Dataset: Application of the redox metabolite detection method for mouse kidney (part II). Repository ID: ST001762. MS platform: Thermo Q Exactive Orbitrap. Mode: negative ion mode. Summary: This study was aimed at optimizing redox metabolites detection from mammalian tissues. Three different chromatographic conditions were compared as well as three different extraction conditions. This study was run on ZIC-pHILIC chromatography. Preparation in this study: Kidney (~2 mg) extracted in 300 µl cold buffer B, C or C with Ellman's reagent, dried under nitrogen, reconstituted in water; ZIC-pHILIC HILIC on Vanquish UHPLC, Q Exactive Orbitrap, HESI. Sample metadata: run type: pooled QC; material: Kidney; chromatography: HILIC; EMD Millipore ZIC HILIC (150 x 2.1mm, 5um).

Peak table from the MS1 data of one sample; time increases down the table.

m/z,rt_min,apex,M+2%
280.873,14.61,4.1e4,-
237.871,14.64,1.2e5,-
116.933,14.64,8.1e4,-
242.873,14.64,7.5e4,-
264.908,14.64,4.0e4,-
352.895,14.66,4.1e4,-
297.917,14.66,3.9e4,-
74.994,14.69,1.2e5,-
235.079,14.69,6.1e4,-
166.023,14.69,5.4e4,-
164.939,14.69,5.3e4,-
72.970,14.69,5.0e4,-
92.022,14.69,4.8e4,-
160.936,14.69,4.7e4,-
145.123,14.69,4.3e4,-
161.009,14.69,4.0e4,-
117.056,14.69,3.9e4,-
352.858,14.69,3.9e4,-
160.949,14.69,3.8e4,-
73.029,14.71,2.7e5,-
216.854,14.71,1.1e5,-
194.896,14.71,5.7e4,-
75.045,14.71,5.2e4,-
115.004,14.71,3.8e4,-
94.993,14.74,3.2e5,-
116.924,14.74,7.7e4,-
169.087,14.74,5.8e4,-
131.083,14.74,5.7e4,-
194.082,14.74,5.3e4,-
122.025,14.74,4.0e4,-
223.134,14.74,3.9e4,-
410.960,14.76,1.6e5,4
273.883,14.76,3.6e5,-
196.910,14.76,1.3e5,-
134.895,14.76,5.8e4,-
183.113,14.76,5.5e4,-
238.913,14.76,4.8e4,-
197.958,14.76,4.4e4,-
137.941,14.76,4.0e4,-
280.904,14.79,6.3e4,-
278.850,14.79,5.7e4,-
149.097,14.79,5.0e4,-
185.082,14.79,5.0e4,-
127.077,14.79,4.7e4,-
234.932,14.79,4.1e4,-
176.895,14.81,6.0e4,-
155.071,14.81,5.0e4,-
301.051,14.81,4.3e4,-
105.019,14.84,9.2e4,-
291.894,14.84,4.2e4,-
122.033,14.84,4.1e4,-
195.086,14.86,1.2e5,-
306.897,14.86,6.7e4,-
278.881,14.86,4.9e4,-
141.092,14.86,4.1e4,-
196.903,14.89,3.8e5,-
316.890,14.89,2.1e5,-
240.871,14.89,1.8e5,-
234.872,14.89,1.0e5,-
290.945,14.89,6.9e4,-
315.894,14.89,6.4e4,-
194.896,14.89,5.5e4,-
119.050,14.89,4.4e4,-
394.965,14.89,4.0e4,-
200.174,14.89,3.8e4,-
292.891,14.89,3.7e4,-
118.927,14.91,3.2e5,-
236.870,14.91,6.2e4,-
111.009,14.91,5.7e4,-
183.103,14.91,5.5e4,-
434.844,14.91,5.0e4,-
160.949,14.91,3.7e4,-
99.009,14.94,5.6e4,-
194.082,14.94,3.9e4,-
227.071,14.94,3.9e4,-
221.182,14.94,3.8e4,-
264.908,14.94,3.8e4,-
159.103,14.94,3.7e4,-
99.045,14.96,5.4e4,-
145.123,14.96,4.7e4,-
172.917,15.01,5.9e4,-
352.895,15.01,4.0e4,-
134.961,15.01,3.9e4,-
107.050,15.01,3.9e4,-
137.036,15.01,3.8e4,-
103.040,15.01,3.7e4,-
138.911,15.04,1.7e5,-
156.955,15.04,4.6e4,-
161.009,15.04,4.5e4,-
121.029,15.06,4.0e5,-
290.894,15.06,8.6e4,-
166.023,15.06,5.4e4,-
127.040,15.06,5.1e4,-
260.929,15.06,4.9e4,-
282.911,15.06,4.5e4,-
200.174,15.06,4.3e4,-
185.118,15.06,4.1e4,-
111.045,15.06,3.8e4,-
118.041,15.09,5.9e4,-
350.861,15.11,2.2e5,-
